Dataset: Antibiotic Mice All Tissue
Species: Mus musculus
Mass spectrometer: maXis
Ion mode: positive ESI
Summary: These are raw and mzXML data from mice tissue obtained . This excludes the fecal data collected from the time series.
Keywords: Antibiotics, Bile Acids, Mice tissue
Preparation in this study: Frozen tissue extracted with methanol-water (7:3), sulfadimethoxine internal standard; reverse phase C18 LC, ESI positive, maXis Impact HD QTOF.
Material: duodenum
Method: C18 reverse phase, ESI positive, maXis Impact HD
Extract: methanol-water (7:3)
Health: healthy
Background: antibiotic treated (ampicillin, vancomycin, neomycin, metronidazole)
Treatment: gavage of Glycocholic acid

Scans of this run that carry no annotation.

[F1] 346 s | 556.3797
556.383:100 175.118:54 272.136:35 255.104:26 254.123:18 196.065:17 268.225:17 115.088:16 240.229:16 158.092:15

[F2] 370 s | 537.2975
481.231:100 104.107:62 146.981:13 184.071:7 482.251:6 201.130:4 475.236:4 335.257:4 148.000:4 447.183:4

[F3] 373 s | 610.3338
337.274:100 338.276:23 399.322:16 220.035:13 133.098:10 184.074:9 109.100:8 158.085:7 95.084:7 129.104:7

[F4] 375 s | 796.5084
516.306:100 457.232:51 104.107:41 517.308:27 458.232:13 518.306:4

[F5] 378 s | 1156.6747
337.272:100 478.292:86 338.275:22 479.294:21 339.277:4 480.294:4

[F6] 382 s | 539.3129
483.248:100 146.981:94 184.073:57 337.271:49 240.101:13 359.252:12 104.108:10 338.287:5 86.095:3 473.204:3

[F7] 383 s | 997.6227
520.337:100 184.073:96 521.342:31 522.347:6 185.076:6 500.277:4 502.297:3

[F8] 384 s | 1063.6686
184.072:100 520.339:55 544.340:44 1063.666:25 545.338:20 521.342:17 590.319:6 566.318:6 568.333:5 478.293:5

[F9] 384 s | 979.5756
502.291:100 478.292:68 361.273:29 337.274:24 503.294:22 479.296:20 484.283:16 460.280:11 500.272:7 338.275:7

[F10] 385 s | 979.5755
502.293:100 478.295:81 503.299:30 361.271:26 479.295:23 337.270:18 484.283:16 500.279:10 501.278:8 184.072:7

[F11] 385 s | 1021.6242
520.333:100 184.073:63 521.346:47 542.322:33 337.273:21 104.107:20 313.273:14 544.342:14 543.324:9 200.134:9

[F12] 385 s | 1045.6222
520.338:100 542.314:66 521.339:49 184.072:44 104.107:25 543.320:19 522.346:16 478.299:15 544.338:12 555.315:8

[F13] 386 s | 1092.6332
520.340:100 521.340:48 568.335:24 569.342:19 1088.671:14 104.107:11 184.074:11 522.344:9 1089.679:8 570.339:7

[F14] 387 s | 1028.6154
520.339:100 521.343:46 184.072:18 542.319:13 508.335:11 104.106:8 522.339:7 543.317:5 544.336:3

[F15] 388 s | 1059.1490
520.337:100 544.338:88 542.322:57 521.337:19 543.323:10 623.432:10 184.073:8 545.345:7 104.108:7 1059.141:5

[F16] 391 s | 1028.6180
520.339:100 521.342:28 184.073:15 520.260:8 104.107:6 522.348:5 531.270:3

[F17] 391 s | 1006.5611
498.280:100 313.273:97 480.274:32 393.239:31 499.285:27 106.049:18 314.275:16 481.274:11 394.242:10 260.051:8

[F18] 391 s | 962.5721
313.274:100 454.291:24 314.279:23 455.291:10 337.280:5 520.336:5 436.275:4 197.127:4 313.216:4 393.240:4

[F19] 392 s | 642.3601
339.288:100 188.090:52 558.322:27 340.291:22 152.070:22 170.082:13 559.325:12 206.102:10 540.303:9 294.075:9

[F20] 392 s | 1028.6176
520.338:100 521.342:34 184.072:12 508.340:11 520.262:7 104.107:5 522.355:4 339.288:4 337.274:3 502.335:3

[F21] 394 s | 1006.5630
496.339:100 184.072:85 497.342:26 508.340:11 185.074:6 498.346:4 518.322:4 313.274:4 498.283:3 1003.664:3

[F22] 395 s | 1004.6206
184.072:100 496.340:82 497.344:17 508.340:16 185.078:11 547.352:7 546.357:7 506.363:6 498.338:5 509.329:5

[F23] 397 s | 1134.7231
454.291:100 455.296:29 907.581:21 908.579:12 456.297:7 496.334:7 436.285:5 313.274:3

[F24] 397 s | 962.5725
454.291:100 313.272:61 436.281:32 339.289:19 455.297:15 314.280:12 184.071:11 508.339:10 476.275:8 340.292:8

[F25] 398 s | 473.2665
433.230:100 313.270:21 415.224:16 353.266:6 449.205:5 467.215:5 364.980:4 433.144:4 398.165:4 431.180:4

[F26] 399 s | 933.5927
339.288:100 454.289:34 480.311:30 313.272:22 340.294:19 455.298:9 436.281:6 481.312:6 437.286:6 341.288:4

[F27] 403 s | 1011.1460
496.340:100 518.320:34 497.343:25 104.106:7 480.304:6 519.314:6 520.330:4

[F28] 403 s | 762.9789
104.105:100 496.343:46 184.072:45 518.318:26 478.335:18 497.345:18 459.234:12 185.080:11 105.106:7 522.340:6

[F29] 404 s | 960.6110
480.308:100 339.288:31 481.311:27 462.298:18 340.292:7 482.317:5 463.300:5 419.254:4

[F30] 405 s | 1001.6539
522.352:100 184.072:60 523.358:25 518.317:5 524.361:4 520.337:4 480.308:3 185.074:3

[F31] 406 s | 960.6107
480.308:100 339.288:36 481.311:25 462.297:19 340.293:8 522.355:7 184.073:6 482.316:5 463.301:5 419.255:4

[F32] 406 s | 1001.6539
522.354:100 184.073:77 523.358:28 518.320:17 520.337:10 480.306:8 524.361:5 185.074:5 519.320:5

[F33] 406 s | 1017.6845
496.338:100 522.353:90 184.073:74 497.340:30 1017.691:26 523.357:24 520.339:13 104.107:13 540.359:11 438.297:9

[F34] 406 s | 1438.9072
480.308:100 496.339:34 522.354:33 481.312:22 438.294:14 959.594:12 520.338:8 502.293:8 523.364:8 497.343:7

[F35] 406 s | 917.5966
480.307:100 438.296:62 339.289:54 481.309:23 462.297:21 439.298:11 340.290:9 420.281:7 463.299:7 419.258:6

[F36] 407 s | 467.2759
327.290:100 155.009:53 313.276:23 98.984:20 328.294:16 95.089:14 296.292:10 314.279:9 184.074:8 156.014:7

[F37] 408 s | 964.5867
480.306:100 339.287:41 496.337:33 481.315:25 462.294:25 313.274:19 480.246:11 482.317:10 340.292:9 216.063:8

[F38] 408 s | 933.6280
496.337:100 497.342:31 184.074:18 104.106:15 498.345:5 438.292:4 460.258:4 518.330:4 341.200:3 522.363:3

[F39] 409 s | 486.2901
313.272:100 314.275:38 98.984:24 155.010:21 173.019:9 315.281:6 239.233:5 109.100:4

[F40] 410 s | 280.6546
184.073:100 104.108:37 216.977:20 228.977:19 162.946:19 198.967:17 210.966:16 180.957:15 125.003:15 172.948:14

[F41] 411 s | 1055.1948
522.354:100 523.358:35 1043.709:31 544.333:20 1044.709:17 524.358:8 545.337:6 1045.709:6 104.107:5 625.451:3

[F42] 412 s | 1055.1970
522.352:100 544.337:34 523.358:29 1043.704:22 1044.721:13 104.109:9 545.344:9 524.360:5 547.338:4 184.075:4

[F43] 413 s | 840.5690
544.337:100 104.107:32 485.263:23 545.340:21 486.271:10 546.344:5 327.293:4

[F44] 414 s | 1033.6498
522.358:100 523.359:63 104.107:48 184.072:29 544.348:23 510.360:20 1031.728:16 545.340:15 511.357:14 496.339:13

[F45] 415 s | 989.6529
522.355:100 523.357:35 184.074:12 524.359:10 506.323:9 510.352:6 104.107:6 480.341:6 518.322:4

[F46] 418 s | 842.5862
544.339:100 104.107:31 485.264:24 545.340:20 486.265:5 546.345:4 542.320:4 86.094:4 518.337:3

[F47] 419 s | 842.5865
544.338:100 104.107:41 545.342:27 485.263:26 483.252:8 518.315:8 486.273:8 542.323:5 339.290:4 486.238:4

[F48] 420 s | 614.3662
341.305:100 342.313:25 285.278:10 158.085:8 220.037:7 176.092:6 343.301:4 341.240:4 129.102:4 110.072:4

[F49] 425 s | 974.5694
341.305:100 342.309:26 526.313:17 522.358:16 496.341:8 524.363:5 523.330:4 527.308:4 104.108:4 343.314:4

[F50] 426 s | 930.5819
341.305:100 342.307:25 482.328:18 483.326:4

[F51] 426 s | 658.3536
341.303:100 184.061:99 166.050:98 220.082:44 202.072:32 342.310:31 167.053:20 120.043:16 154.050:13 138.054:10

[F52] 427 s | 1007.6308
341.305:100 482.325:42 342.309:23 483.331:9 526.317:4 343.309:3

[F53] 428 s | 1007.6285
341.304:100 482.327:64 342.308:20 483.329:10 464.317:7 480.310:5 526.320:5 558.352:5 421.265:5 484.331:3

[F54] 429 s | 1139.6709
614.368:100 615.364:26 560.335:15 561.333:11 578.352:8 596.358:8 176.091:6 615.289:6 616.372:5 542.320:5

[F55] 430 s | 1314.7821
526.314:100 527.318:31 1051.623:25 1052.631:22 528.325:11 527.265:9 548.280:8 106.046:7 536.372:7 522.361:6

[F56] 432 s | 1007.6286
482.326:100 341.306:36 483.331:26 464.316:19 342.310:8 526.318:6 421.274:6 465.318:5 484.334:4

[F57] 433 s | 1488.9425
482.323:100 963.639:84 964.641:43 483.328:35 1007.630:29 1008.641:18 965.651:12 1009.640:9 963.512:8 484.329:8

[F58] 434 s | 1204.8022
482.322:100 963.639:35 483.327:26 964.644:17 965.649:7 484.330:5

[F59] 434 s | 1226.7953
482.321:100 963.639:27 483.324:23 964.639:14 484.328:4 1007.622:3 965.652:3

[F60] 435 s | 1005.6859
524.371:100 184.073:59 482.324:44 525.375:27 341.304:16 483.328:10 464.313:9 526.379:4 185.076:4

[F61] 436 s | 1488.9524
524.371:100 525.370:33 482.321:26 963.652:20 1005.682:19 964.654:11 526.372:10 524.310:7 483.321:6 1007.622:6

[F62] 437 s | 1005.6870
524.369:100 184.074:68 482.324:52 546.352:26 525.373:19 341.305:18 483.324:11 464.314:9 526.379:6 185.077:5

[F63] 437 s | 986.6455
524.367:100 184.073:98 525.374:26 341.303:12 526.314:11 508.300:7 421.277:6 504.305:6 185.078:5 106.051:5

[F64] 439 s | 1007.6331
482.325:100 524.367:100 184.072:73 546.351:58 341.303:48 525.375:26 483.331:25 464.308:19 342.307:14 548.292:12

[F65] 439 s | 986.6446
184.074:100 524.369:97 341.309:37 526.311:31 525.373:25 421.270:22 504.316:13 353.265:12 508.310:11 106.049:9

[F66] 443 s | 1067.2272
546.360:100 547.364:22 524.378:21 104.107:12 525.387:10 1067.219:6 546.292:4

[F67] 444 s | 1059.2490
524.380:100 1047.756:49 525.380:37 1048.755:34 546.361:20 104.110:13 1049.765:11 547.361:10 526.385:9 184.072:4

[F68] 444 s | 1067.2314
546.362:100 524.379:30 547.368:24 525.387:21 468.348:6 524.315:6 104.109:6 546.305:5 538.357:4 1048.755:4

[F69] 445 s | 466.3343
294.318:100 312.328:19 295.321:19 155.011:11 184.075:7 313.333:5 466.339:5

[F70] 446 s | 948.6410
524.376:100 525.380:26 184.075:17 104.108:13 526.385:6 482.326:5 466.336:4 546.358:4 506.361:3 488.313:3

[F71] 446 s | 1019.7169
524.378:100 496.345:44 525.380:24 184.076:23 1019.723:22 497.354:16 104.107:16 546.360:12 526.373:6 547.362:3

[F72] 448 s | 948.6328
524.371:100 525.374:28 184.074:22 424.342:9 104.107:8 546.362:6 526.371:6 506.365:4 466.327:3 341.306:3

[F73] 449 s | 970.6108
546.354:100 547.353:39 104.109:36 550.380:24 487.273:24 524.369:19 544.330:12 184.072:12 448.340:12 548.358:11

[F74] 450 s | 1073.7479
550.387:100 524.370:85 551.386:26 104.105:25 525.377:25 627.474:12 572.373:9 546.350:9 524.296:8 552.387:7

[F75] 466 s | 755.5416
401.265:100 184.073:46 287.236:27 402.269:23 269.226:18 203.179:13 379.281:10 189.162:9 377.265:9 245.223:6

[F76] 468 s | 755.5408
401.265:100 377.265:30 402.269:25 184.072:11 378.270:7 403.272:3

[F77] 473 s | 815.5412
461.265:100 462.267:29 184.073:14 183.039:8 313.272:6 148.995:4 463.268:4 461.173:3

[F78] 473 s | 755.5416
401.265:100 184.073:49 377.266:30 402.268:26 378.269:7 403.275:5

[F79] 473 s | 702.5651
348.286:100 377.265:40 349.290:21 378.268:8

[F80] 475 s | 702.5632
348.286:100 377.265:51 349.293:23 378.268:16 184.071:8 347.250:5 363.246:3

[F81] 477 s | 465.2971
155.010:100 339.286:73 183.039:56 98.984:43 127.014:30 340.293:17 201.048:11 95.085:10 136.072:9 339.250:8

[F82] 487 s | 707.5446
377.268:100 376.280:58 378.269:33 382.177:16 184.072:11 382.226:11 379.268:8 133.984:6 225.040:6 351.221:6

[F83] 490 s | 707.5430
377.265:100 378.270:31 353.266:22 379.275:6 375.256:4

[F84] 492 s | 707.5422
353.265:100 377.265:74 379.281:68 378.269:19 380.287:15 354.271:10

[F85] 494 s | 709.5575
353.264:100 379.279:70 354.267:21 380.282:18

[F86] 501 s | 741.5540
380.284:100 381.287:87 379.281:59 382.289:20 265.252:11 413.219:7 339.287:5 385.265:5 415.225:4 414.224:4

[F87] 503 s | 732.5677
379.281:100 377.266:13 380.285:13 378.270:4

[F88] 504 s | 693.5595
337.269:100 379.281:59 337.165:19 380.280:18 338.281:17 377.274:13 184.072:8 339.205:8 155.082:7 209.082:7

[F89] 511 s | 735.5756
379.280:100 377.264:60 184.072:48 378.266:19 380.281:17 381.285:6 185.079:5 405.295:4 376.278:4 375.244:3

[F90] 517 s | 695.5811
339.287:100 379.283:90 377.269:49 380.284:23 340.290:20 378.264:9 341.295:4

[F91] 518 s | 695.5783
339.286:100 379.281:67 377.267:42 380.284:22 340.287:19 378.272:14 377.213:6

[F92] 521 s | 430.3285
120.082:100 121.085:13 166.084:11 103.054:8 149.059:6 120.054:5 131.050:5 112.998:4 162.071:4 169.022:4

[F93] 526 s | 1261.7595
366.138:100 204.085:18 367.140:16 186.075:3

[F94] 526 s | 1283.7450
366.138:100 367.146:28 204.090:18 1283.739:12 572.520:6 187.070:5 931.502:5

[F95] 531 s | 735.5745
184.072:100 379.280:67 377.267:58 380.288:27 378.268:11 381.305:9 185.072:8 186.074:6 89.051:6 390.230:6

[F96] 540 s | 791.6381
407.311:100 184.073:76 408.317:26 185.077:14 462.263:5 480.271:5 126.027:3 149.133:3

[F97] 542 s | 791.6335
184.072:100 407.311:26 185.075:25 337.265:9 605.536:7 186.078:5 480.288:4 606.560:4 408.316:4 405.276:4

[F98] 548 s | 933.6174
183.040:100 341.306:55 449.297:33 201.052:18 342.310:16 155.009:11 450.287:5 184.053:4 361.262:4 185.045:4

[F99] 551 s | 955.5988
489.294:100 490.295:17 184.070:14 491.290:7 568.200:6 490.191:5 243.143:5 910.519:5

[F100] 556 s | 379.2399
251.082:100 308.150:28 252.083:24 321.161:15 379.241:8 279.120:7 223.083:5 307.151:4 323.227:4 246.091:4

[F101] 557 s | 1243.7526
366.140:100 367.140:16 204.088:13 186.076:8 368.145:6 366.076:4

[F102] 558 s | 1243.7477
366.138:100 204.085:27 367.141:16 186.075:7 368.146:3

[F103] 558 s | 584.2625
299.137:100 300.142:16 286.130:15 287.131:4

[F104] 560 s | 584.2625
299.139:100 286.131:35 300.141:20 287.134:7 227.117:6 269.104:4 271.107:4 211.087:3

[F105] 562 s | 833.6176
489.290:100 184.073:27 490.289:27 487.368:6 491.307:5 185.082:4 489.187:3

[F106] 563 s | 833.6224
489.291:100 184.076:69 490.298:27 367.323:16 487.371:12 148.996:12 185.071:10 207.994:8 381.291:7 268.000:7

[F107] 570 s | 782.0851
184.073:100 175.134:15 117.094:14 115.078:7 341.309:7 465.341:7 233.172:7 309.239:6 185.072:5 722.469:5

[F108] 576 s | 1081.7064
204.087:100 186.077:24 536.505:18 126.055:13 528.187:10 489.290:7 537.492:7 1063.710:7 910.553:7 205.082:6

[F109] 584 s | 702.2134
355.068:100 223.061:93 356.068:52 299.062:46 429.084:45 359.029:38 285.008:27 357.064:27 371.101:25 225.042:25

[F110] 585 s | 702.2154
355.072:100 223.062:53 359.028:43 299.064:42 285.011:37 371.100:31 429.087:30 357.065:28 356.070:26 297.080:22

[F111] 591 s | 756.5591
756.557:100 184.073:80 184.043:5

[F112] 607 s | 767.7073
395.351:100 396.348:34 184.073:10 397.353:8 194.997:6 415.186:6 299.338:6 95.049:5 202.179:5 198.996:5

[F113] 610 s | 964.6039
964.595:100 339.279:47 337.261:32 338.271:26 601.507:21 163.051:18 618.512:17 341.301:14 269.009:12 123.117:12

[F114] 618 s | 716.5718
264.267:100 252.270:26 518.497:18 265.272:17 519.504:11 536.499:10 272.262:9 520.506:8 282.281:7 273.263:7

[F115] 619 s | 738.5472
738.547:100 184.072:24 554.533:5 117.086:5 319.333:4 339.244:4 140.029:4 334.243:4

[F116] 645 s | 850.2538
355.070:100 371.097:45 372.103:40 429.093:35 299.061:34 223.062:31 356.073:26 359.031:26 285.001:23 357.063:19

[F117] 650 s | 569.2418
164.920:100 142.935:15 282.279:15 511.278:12 265.257:10 512.275:9 310.298:7 264.260:6 356.960:6

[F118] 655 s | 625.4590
622.031:100 222.877:59 623.029:46 164.920:14 621.957:11 224.877:8 389.251:7 189.094:7 243.206:7 233.177:6
